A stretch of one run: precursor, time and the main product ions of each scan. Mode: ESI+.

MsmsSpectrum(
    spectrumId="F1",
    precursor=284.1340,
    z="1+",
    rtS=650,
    mz_values=np.array([118.0504, 221.1029, 103.0398, 103.0761, 114.9620, 119.0710, 267.1082, 147.0656, 171.0247, 87.0448, 72.0453, 148.0610, 191.0920, 207.1439, 59.0503]),
    intensity_values=np.array([100, 92, 60, 26, 24, 22, 21, 17, 15, 9, 9, 8, 7, 5, 4])
)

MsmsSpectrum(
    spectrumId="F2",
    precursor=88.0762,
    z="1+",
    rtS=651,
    mz_values=np.array([88.0766, 70.0662, 72.0818, 72.0454, 72.9993]),
    intensity_values=np.array([100, 29, 20, 5, 1])
)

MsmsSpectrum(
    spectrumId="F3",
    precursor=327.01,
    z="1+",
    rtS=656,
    mz_values=np.array([98.9850, 174.9926, 251.0009]),
    intensity_values=np.array([100, 37, 12])
)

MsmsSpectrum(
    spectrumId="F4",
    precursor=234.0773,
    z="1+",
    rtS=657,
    mz_values=np.array([144.9936, 234.0778, 112.0739, 174.0770, 139.0353, 210.0842]),
    intensity_values=np.array([100, 77, 30, 7, 3, 3])
)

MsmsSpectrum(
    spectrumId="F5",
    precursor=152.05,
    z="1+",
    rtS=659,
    mz_values=np.array([152.0479, 59.0740, 58.0663, 134.0607, 89.0907, 99.0452, 73.0959]),
    intensity_values=np.array([100, 17, 13, 3, 2, 2, 2])
)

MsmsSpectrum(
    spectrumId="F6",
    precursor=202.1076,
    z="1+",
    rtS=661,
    mz_values=np.array([202.1080, 142.0869, 114.0557, 72.0818, 57.0477]),
    intensity_values=np.array([100, 95, 4, 3, 3])
)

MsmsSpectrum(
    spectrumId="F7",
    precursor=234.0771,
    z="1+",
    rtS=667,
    mz_values=np.array([144.9936, 234.0782, 112.0737, 174.0771, 78.9218]),
    intensity_values=np.array([100, 78, 23, 7, 3])
)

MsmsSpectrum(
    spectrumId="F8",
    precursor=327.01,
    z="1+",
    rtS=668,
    mz_values=np.array([98.9850, 174.9927, 251.0006]),
    intensity_values=np.array([100, 43, 10])
)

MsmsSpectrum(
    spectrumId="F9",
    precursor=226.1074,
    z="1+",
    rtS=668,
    mz_values=np.array([60.0455, 226.1081, 114.9615, 190.0876, 147.0449, 215.2585, 216.1362, 57.9485]),
    intensity_values=np.array([100, 30, 8, 5, 5, 4, 4, 4])
)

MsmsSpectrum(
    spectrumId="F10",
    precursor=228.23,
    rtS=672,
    mz_values=np.array([228.2331, 99.0562, 130.0507, 53.9950]),
    intensity_values=np.array([100, 18, 12, 2])
)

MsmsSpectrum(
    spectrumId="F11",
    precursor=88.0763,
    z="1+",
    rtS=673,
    mz_values=np.array([88.0766, 70.0662, 72.0818, 72.0454]),
    intensity_values=np.array([100, 30, 22, 4])
)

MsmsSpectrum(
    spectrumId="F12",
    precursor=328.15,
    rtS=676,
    mz_values=np.array([328.1513, 98.9850, 227.1035, 174.9928, 114.0556, 251.0000, 176.9895, 286.1410, 252.9988, 210.1240, 225.2270]),
    intensity_values=np.array([100, 52, 43, 24, 9, 4, 4, 3, 3, 2, 2])
)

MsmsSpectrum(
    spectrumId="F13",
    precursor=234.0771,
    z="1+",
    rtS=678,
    mz_values=np.array([144.9935, 234.0777, 112.0740, 174.0773]),
    intensity_values=np.array([100, 81, 29, 4])
)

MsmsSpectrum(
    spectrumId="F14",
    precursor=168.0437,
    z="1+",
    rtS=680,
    mz_values=np.array([168.0443, 126.0224, 149.0240, 151.0177, 144.0327, 123.0438, 121.0168]),
    intensity_values=np.array([100, 47, 18, 12, 5, 3, 3])
)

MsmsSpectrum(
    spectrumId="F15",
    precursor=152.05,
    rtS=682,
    mz_values=np.array([152.0479, 59.0741, 58.0663, 134.0604, 105.9202, 68.9316]),
    intensity_values=np.array([100, 20, 13, 3, 2, 1])
)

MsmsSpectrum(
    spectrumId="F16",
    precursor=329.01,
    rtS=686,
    mz_values=np.array([227.1035, 98.9850, 174.9926, 228.1068, 114.0557, 196.0727, 176.9902, 238.1193, 252.9976, 210.1248, 185.0936, 183.1140, 282.1458, 286.1422, 310.1392, 251.0014]),
    intensity_values=np.array([100, 75, 23, 22, 19, 18, 12, 10, 5, 5, 4, 4, 4, 3, 3, 3])
)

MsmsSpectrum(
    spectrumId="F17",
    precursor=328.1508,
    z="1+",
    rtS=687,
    mz_values=np.array([328.1514, 227.1035, 98.9850, 196.0725, 114.0556, 174.9929, 210.1247, 185.0932, 228.1064, 183.1139, 238.1191, 286.1422]),
    intensity_values=np.array([100, 62, 23, 11, 7, 7, 5, 4, 4, 4, 4, 3])
)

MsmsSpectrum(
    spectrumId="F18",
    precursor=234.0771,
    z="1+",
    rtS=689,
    mz_values=np.array([144.9935, 234.0776, 112.0740]),
    intensity_values=np.array([100, 74, 32])
)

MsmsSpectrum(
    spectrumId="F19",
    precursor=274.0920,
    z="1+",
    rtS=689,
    mz_values=np.array([130.0505, 238.0716, 97.0294, 256.0826, 274.0952, 226.0720, 142.0505, 234.0772, 127.0397, 192.0666, 164.0712, 84.0451, 131.0541, 109.0291]),
    intensity_values=np.array([100, 83, 52, 45, 43, 29, 21, 8, 7, 6, 5, 5, 4, 4])
)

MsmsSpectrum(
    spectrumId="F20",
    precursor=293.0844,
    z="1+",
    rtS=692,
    mz_values=np.array([293.0853, 209.1295, 252.0517, 112.0763, 275.1609]),
    intensity_values=np.array([100, 11, 10, 4, 4])
)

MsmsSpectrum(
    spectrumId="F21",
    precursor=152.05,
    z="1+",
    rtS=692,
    mz_values=np.array([152.0479, 59.0741, 58.0662, 134.0603, 64.9647]),
    intensity_values=np.array([100, 20, 14, 6, 1])
)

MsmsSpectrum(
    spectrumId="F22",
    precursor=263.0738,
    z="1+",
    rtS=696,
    mz_values=np.array([263.0748, 104.9930, 133.9992, 90.9866, 78.9337, 50.0509]),
    intensity_values=np.array([100, 42, 3, 3, 2, 2])
)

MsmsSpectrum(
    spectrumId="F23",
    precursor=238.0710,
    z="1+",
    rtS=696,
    mz_values=np.array([238.0718, 192.0663, 109.0291, 164.0714, 154.0506, 174.0559, 89.0608]),
    intensity_values=np.array([100, 48, 46, 20, 12, 7, 6])
)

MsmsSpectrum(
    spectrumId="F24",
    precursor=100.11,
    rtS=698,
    mz_values=np.array([59.0615, 83.0865, 55.0555, 100.1129, 56.9659, 71.9530]),
    intensity_values=np.array([100, 52, 30, 15, 8, 4])
)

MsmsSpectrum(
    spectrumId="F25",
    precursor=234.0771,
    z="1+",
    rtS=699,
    mz_values=np.array([144.9936, 234.0777, 112.0741, 149.1198]),
    intensity_values=np.array([100, 84, 31, 3])
)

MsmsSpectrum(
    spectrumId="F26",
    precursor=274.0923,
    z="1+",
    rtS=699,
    mz_values=np.array([130.0504, 238.0718, 256.0824, 97.0292, 226.0720, 274.0936, 142.0508, 192.0665, 239.0764, 230.9870, 234.0768, 109.0296, 127.0397, 164.0710, 132.8804]),
    intensity_values=np.array([100, 87, 56, 54, 36, 24, 20, 13, 6, 5, 4, 4, 4, 4, 3])
)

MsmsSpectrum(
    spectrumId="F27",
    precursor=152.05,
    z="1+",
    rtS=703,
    mz_values=np.array([152.0477, 59.0740, 58.0663, 134.0605, 88.9669]),
    intensity_values=np.array([100, 23, 15, 2, 2])
)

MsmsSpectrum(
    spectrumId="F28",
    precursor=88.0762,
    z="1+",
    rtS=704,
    mz_values=np.array([88.0766, 70.0661, 72.0818, 72.0454]),
    intensity_values=np.array([100, 30, 19, 4])
)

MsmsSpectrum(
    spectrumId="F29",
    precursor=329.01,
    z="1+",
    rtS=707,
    mz_values=np.array([98.9850, 174.9925, 176.9898]),
    intensity_values=np.array([100, 28, 14])
)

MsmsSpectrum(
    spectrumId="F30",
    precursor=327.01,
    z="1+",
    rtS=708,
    mz_values=np.array([98.9849, 174.9928, 251.0006]),
    intensity_values=np.array([100, 52, 18])
)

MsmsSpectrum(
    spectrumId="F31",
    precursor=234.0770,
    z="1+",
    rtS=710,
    mz_values=np.array([144.9934, 234.0773, 112.0738, 145.9964]),
    intensity_values=np.array([100, 76, 32, 5])
)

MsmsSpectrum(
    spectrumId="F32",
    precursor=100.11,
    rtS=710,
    mz_values=np.array([59.0615, 83.0864, 55.0554, 100.1128, 56.9658, 60.0454]),
    intensity_values=np.array([100, 68, 28, 18, 8, 3])
)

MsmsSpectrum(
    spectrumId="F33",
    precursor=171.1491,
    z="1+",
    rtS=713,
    mz_values=np.array([171.1498, 89.0718, 72.0454, 83.0865, 125.1079]),
    intensity_values=np.array([100, 57, 30, 5, 2])
)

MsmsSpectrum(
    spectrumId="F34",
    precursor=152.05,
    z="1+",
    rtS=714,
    mz_values=np.array([152.0475, 59.0740, 58.0662, 89.0605, 134.0608, 78.9193]),
    intensity_values=np.array([100, 20, 15, 3, 2, 1])
)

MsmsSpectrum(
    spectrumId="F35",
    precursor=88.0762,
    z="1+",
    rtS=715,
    mz_values=np.array([88.0765, 70.0661, 72.0817, 72.0453]),
    intensity_values=np.array([100, 28, 17, 5])
)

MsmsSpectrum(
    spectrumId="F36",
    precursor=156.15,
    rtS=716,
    mz_values=np.array([85.0769, 72.0819, 156.1500, 95.0611]),
    intensity_values=np.array([100, 74, 62, 14])
)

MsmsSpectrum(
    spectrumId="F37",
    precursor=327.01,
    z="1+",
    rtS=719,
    mz_values=np.array([98.9850, 174.9922, 251.0015, 284.2636]),
    intensity_values=np.array([100, 40, 16, 3])
)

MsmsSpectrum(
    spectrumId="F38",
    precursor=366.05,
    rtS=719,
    mz_values=np.array([203.0525, 175.0297, 161.0148, 366.0510, 277.0626, 263.0102, 185.0431, 219.0202, 149.9984, 233.0723, 148.0069, 347.0370, 205.0411, 65.8898, 115.0675, 159.8035, 248.0589, 239.7269, 102.0290, 296.9809, 118.9314, 78.0470]),
    intensity_values=np.array([100, 70, 69, 49, 44, 43, 43, 41, 40, 22, 17, 13, 11, 10, 10, 10, 9, 9, 9, 9, 9, 8])
)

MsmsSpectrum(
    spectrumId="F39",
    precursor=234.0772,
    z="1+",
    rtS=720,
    mz_values=np.array([144.9936, 234.0779, 112.0740]),
    intensity_values=np.array([100, 81, 38])
)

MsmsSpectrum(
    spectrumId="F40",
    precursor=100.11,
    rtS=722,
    mz_values=np.array([59.0615, 83.0864, 55.0554, 100.1129, 71.9528, 56.9658, 58.0298]),
    intensity_values=np.array([100, 60, 28, 12, 8, 8, 4])
)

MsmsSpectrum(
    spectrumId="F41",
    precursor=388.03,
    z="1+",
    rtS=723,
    mz_values=np.array([388.0312, 344.0433, 245.0087, 241.0003, 357.8835, 377.1522, 121.1398, 260.0176, 176.1580, 173.2069]),
    intensity_values=np.array([100, 13, 12, 12, 7, 7, 7, 6, 5, 5])
)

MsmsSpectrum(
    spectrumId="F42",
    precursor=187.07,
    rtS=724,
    mz_values=np.array([187.0721, 88.0225, 83.0865, 104.9930, 130.9391, 105.0486]),
    intensity_values=np.array([100, 57, 9, 7, 2, 2])
)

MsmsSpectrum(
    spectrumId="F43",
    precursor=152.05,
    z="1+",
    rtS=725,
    mz_values=np.array([152.0475, 59.0741, 58.0662, 89.0607, 115.9299, 134.0606, 99.8693]),
    intensity_values=np.array([100, 19, 13, 2, 2, 2, 2])
)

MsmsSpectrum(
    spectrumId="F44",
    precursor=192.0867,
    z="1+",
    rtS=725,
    mz_values=np.array([146.0820, 192.0874, 156.0661, 128.0711, 174.0771, 84.0454, 150.0271, 188.9129, 75.8810, 139.0336]),
    intensity_values=np.array([100, 67, 50, 38, 22, 10, 8, 5, 5, 5])
)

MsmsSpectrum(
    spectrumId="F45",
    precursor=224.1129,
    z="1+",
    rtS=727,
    mz_values=np.array([103.0398, 206.1028, 188.0929, 86.0610, 224.1127, 104.0432, 196.1937, 121.0502]),
    intensity_values=np.array([100, 72, 39, 21, 12, 6, 6, 5])
)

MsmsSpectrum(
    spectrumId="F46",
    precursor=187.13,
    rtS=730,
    mz_values=np.array([187.1269, 88.0224, 83.0865, 104.9931]),
    intensity_values=np.array([100, 98, 12, 12])
)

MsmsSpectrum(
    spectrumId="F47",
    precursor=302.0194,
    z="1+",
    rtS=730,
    mz_values=np.array([112.1002, 302.0207, 72.9381, 70.0661, 114.9359, 90.9484, 229.9998, 132.9463, 71.9302, 243.0067, 99.9487, 261.0176, 186.0450, 174.0098, 157.0064, 117.9591, 143.9747, 116.9513, 183.9939, 102.0562, 101.9643, 148.9777]),
    intensity_values=np.array([100, 90, 20, 20, 18, 18, 15, 13, 13, 13, 13, 12, 7, 6, 6, 5, 5, 4, 4, 4, 4, 4])
)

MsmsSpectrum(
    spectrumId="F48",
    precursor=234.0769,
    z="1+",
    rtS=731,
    mz_values=np.array([144.9935, 234.0776, 112.0739, 88.0224, 66.9832, 89.0775]),
    intensity_values=np.array([100, 96, 32, 5, 4, 3])
)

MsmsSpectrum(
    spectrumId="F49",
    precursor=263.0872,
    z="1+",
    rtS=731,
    mz_values=np.array([130.0504, 144.0660, 263.0880, 104.9930, 102.0555, 235.0915, 131.0538]),
    intensity_values=np.array([100, 22, 9, 5, 4, 4, 3])
)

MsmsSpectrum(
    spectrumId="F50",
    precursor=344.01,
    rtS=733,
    mz_values=np.array([300.0251, 112.1002, 302.0199, 112.9403, 228.0038, 70.9427, 172.0141, 326.0818, 88.9532, 69.9350, 128.9711, 70.0660, 301.0277, 241.0113, 259.0232]),
    intensity_values=np.array([100, 36, 18, 12, 9, 8, 8, 8, 4, 4, 4, 4, 4, 4, 3])
)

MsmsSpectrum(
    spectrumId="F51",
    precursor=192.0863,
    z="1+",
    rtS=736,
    mz_values=np.array([146.0817, 192.0873, 156.0659, 128.0713, 132.0661, 84.0452, 174.0769, 114.0552, 86.0605, 115.9823, 51.0612, 59.0504]),
    intensity_values=np.array([100, 78, 44, 41, 26, 9, 9, 5, 5, 4, 3, 3])
)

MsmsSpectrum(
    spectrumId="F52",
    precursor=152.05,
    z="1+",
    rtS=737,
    mz_values=np.array([152.0476, 59.0741, 58.0661, 61.9038]),
    intensity_values=np.array([100, 25, 19, 1])
)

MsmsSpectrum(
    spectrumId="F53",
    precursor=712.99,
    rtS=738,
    mz_values=np.array([712.9943, 669.0038, 625.0150, 607.0042, 595.0033, 563.0151, 324.0017, 613.0139, 670.0091, 535.0176, 369.0011, 519.9729, 367.9920, 626.0236, 596.0005, 608.0143]),
    intensity_values=np.array([100, 96, 57, 44, 33, 22, 15, 12, 12, 10, 10, 5, 4, 3, 3, 3])
)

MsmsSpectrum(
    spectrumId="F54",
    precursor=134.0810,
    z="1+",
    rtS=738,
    mz_values=np.array([98.0609, 134.0815, 71.0501, 116.0713, 99.0449, 70.0662, 56.0506, 55.0190, 117.0550, 55.0554]),
    intensity_values=np.array([100, 36, 33, 32, 23, 19, 12, 9, 7, 4])
)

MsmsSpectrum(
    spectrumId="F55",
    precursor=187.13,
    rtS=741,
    mz_values=np.array([187.1271, 88.0225, 83.0866, 142.0692, 130.9392, 128.0716, 104.9932, 105.0487]),
    intensity_values=np.array([100, 90, 15, 5, 4, 3, 3, 3])
)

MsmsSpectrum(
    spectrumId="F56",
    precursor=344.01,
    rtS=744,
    mz_values=np.array([300.0251, 112.1003, 302.0202, 62.0612, 172.0145, 228.0028, 112.9406, 241.0112, 69.9353, 252.8636, 254.0515, 299.9949, 146.0935, 97.9532, 70.0662, 165.8737, 179.1121, 69.0188]),
    intensity_values=np.array([100, 38, 19, 9, 7, 6, 6, 4, 4, 4, 4, 4, 4, 4, 4, 4, 4, 3])
)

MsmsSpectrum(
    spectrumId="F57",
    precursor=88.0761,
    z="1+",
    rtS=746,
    mz_values=np.array([88.0765, 70.0661, 72.0818, 72.0454]),
    intensity_values=np.array([100, 27, 13, 3])
)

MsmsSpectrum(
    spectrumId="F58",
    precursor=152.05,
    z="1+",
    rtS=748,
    mz_values=np.array([152.0477, 59.0741, 58.0662, 134.0606, 119.9839, 128.1551]),
    intensity_values=np.array([100, 23, 15, 3, 2, 1])
)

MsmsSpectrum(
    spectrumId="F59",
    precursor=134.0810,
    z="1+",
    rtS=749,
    mz_values=np.array([134.0816, 98.0608, 116.0711, 68.0504, 99.0448, 71.0502, 70.0662, 56.0505, 79.1063, 64.9401]),
    intensity_values=np.array([100, 57, 30, 15, 12, 12, 10, 5, 3, 2])
)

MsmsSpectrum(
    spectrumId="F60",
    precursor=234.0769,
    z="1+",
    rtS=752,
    mz_values=np.array([144.9934, 234.0776, 112.0740]),
    intensity_values=np.array([100, 79, 26])
)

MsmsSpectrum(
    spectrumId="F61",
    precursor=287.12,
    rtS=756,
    mz_values=np.array([186.0766, 197.0931, 111.1177, 114.0556, 183.1117, 269.8485]),
    intensity_values=np.array([100, 13, 4, 4, 4, 3])
)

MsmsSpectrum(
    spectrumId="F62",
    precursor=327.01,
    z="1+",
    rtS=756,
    mz_values=np.array([98.9849, 174.9929, 251.0014, 316.6743]),
    intensity_values=np.array([100, 44, 16, 3])
)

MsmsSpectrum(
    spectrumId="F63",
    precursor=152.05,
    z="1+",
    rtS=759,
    mz_values=np.array([152.0478, 59.0741, 58.0662, 134.0605, 62.0093]),
    intensity_values=np.array([100, 22, 16, 2, 1])
)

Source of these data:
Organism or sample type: Sphingomonas_sp
Mass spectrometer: Q Exactive
Study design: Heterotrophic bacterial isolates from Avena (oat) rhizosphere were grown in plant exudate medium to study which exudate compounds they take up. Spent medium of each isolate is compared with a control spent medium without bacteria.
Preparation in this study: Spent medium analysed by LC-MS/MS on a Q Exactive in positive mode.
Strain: URHD0057
Material: spent medium
Treatment: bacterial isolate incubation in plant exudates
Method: Q Exactive, positive mode, LC-MS/MS
Title: Avena isolates exudates uptake
Tags: Avena, isolates, exudates, uptake
